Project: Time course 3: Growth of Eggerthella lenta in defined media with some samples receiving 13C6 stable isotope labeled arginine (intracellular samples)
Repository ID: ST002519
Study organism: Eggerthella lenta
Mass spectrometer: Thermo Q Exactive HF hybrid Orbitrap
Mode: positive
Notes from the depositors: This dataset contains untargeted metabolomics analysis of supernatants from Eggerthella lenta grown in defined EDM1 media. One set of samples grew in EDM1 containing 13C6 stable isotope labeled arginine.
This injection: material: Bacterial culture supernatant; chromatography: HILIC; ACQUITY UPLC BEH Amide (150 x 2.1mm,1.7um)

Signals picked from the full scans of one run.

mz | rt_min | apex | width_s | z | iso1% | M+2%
196.9436 | 3.53 | 4.1e4 | 15 | - | - | -
220.1325 | 3.53 | 2.5e4 | 8 | - | - | -
284.9109 | 3.53 | 2.4e4 | 12 | - | - | -
331.9168 | 3.53 | 2.2e4 | 5 | - | - | -
214.0339 | 3.54 | 2.6e5 | 6 | 1 | 14 | -
102.0551 | 3.54 | 9.9e4 | 124 | - | - | -
140.1072 | 3.54 | 3.2e4 | 13 | - | - | -
124.0395 | 3.54 | 3.1e4 | 13 | - | - | -
133.0318 | 3.54 | 2.8e4 | 7 | - | - | -
143.9812 | 3.54 | 2.1e4 | 7 | - | - | -
214.1507 | 3.55 | 1.3e5 | 6 | - | - | -
173.1285 | 3.55 | 2.6e4 | 12 | - | - | -
355.9336 | 3.55 | 2.5e4 | 5 | - | - | -
158.0231 | 3.57 | 9.1e4 | 4 | - | - | -
179.0642 | 3.57 | 5.2e4 | 33 | - | - | -
131.9620 | 3.58 | 2.7e4 | 7 | - | - | -
196.1177 | 3.59 | 7.3e4 | 21 | - | - | -
196.2170 | 3.59 | 4.9e4 | 5 | - | - | -
214.0439 | 3.59 | 4.4e4 | 5 | - | - | -
158.0813 | 3.59 | 4.1e4 | 16 | - | - | -
200.0745 | 3.59 | 3.3e4 | 22 | - | - | -
256.1763 | 3.59 | 3.1e4 | 3 | - | - | -
408.3693 | 3.59 | 2.4e4 | 8 | - | - | -
103.0543 | 3.59 | 2.2e4 | 8 | - | - | -
214.0638 | 3.60 | 1.1e5 | 16 | - | - | -
78.0423 | 3.60 | 4.4e4 | 13 | - | - | -
424.3635 | 3.60 | 3.4e4 | 12 | - | - | -
130.0653 | 3.60 | 3.3e4 | 29 | - | - | -
210.1485 | 3.60 | 3.3e4 | 21 | - | - | -
108.0445 | 3.60 | 2.6e4 | 42 | - | - | -
124.0758 | 3.60 | 2.3e4 | 6 | - | - | -
231.1029 | 3.61 | 5.1e4 | 13 | - | - | -
112.0180 | 3.61 | 3.1e4 | 38 | - | - | -
88.1122 | 3.63 | 1.8e5 | 15 | - | - | -
156.1385 | 3.63 | 6.0e4 | 11 | - | - | -
246.2428 | 3.63 | 4.6e4 | 28 | - | - | -
193.1055 | 3.63 | 4.5e4 | 157 | - | - | -
213.9760 | 3.63 | 4.0e4 | 13 | - | - | -
225.2051 | 3.63 | 3.8e4 | 9 | - | - | -
215.1506 | 3.63 | 3.6e4 | 18 | - | - | -
